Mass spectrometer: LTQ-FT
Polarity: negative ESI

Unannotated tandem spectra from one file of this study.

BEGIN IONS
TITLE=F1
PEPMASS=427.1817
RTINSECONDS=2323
381.2348 999
END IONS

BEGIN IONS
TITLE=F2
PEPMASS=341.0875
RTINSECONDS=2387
136.9529 999
179.0881 52
END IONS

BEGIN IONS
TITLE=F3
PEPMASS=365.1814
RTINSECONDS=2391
347.2162 999
203.0814 597
157.0373 82
319.3124 45
END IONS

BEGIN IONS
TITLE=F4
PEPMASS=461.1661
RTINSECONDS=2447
415.2329 999
END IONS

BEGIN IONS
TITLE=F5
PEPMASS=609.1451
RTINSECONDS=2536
301.0742 999
300.2380 321
302.1480 175
343.1542 78
END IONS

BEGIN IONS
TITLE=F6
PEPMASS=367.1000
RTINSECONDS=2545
191.0540 999
119.0296 900
321.3547 137
163.0384 75
234.9973 53
END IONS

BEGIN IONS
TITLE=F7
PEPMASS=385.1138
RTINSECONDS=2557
267.1013 999
249.1102 82
END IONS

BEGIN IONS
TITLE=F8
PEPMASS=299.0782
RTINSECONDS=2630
255.1151 999
239.0647 517
240.1876 163
256.1202 57
212.1956 42
END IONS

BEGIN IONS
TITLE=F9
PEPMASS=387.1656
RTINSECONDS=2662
225.1522 999
181.0813 634
327.2458 82
345.1925 60
161.0664 41
END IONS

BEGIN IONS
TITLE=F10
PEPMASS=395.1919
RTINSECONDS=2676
263.1750 999
161.0258 90
END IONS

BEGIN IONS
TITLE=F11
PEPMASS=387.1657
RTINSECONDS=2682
327.2227 999
345.1586 631
225.0595 558
183.1162 281
181.1447 107
END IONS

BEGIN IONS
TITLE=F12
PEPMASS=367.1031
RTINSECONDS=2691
119.0156 999
163.0379 662
END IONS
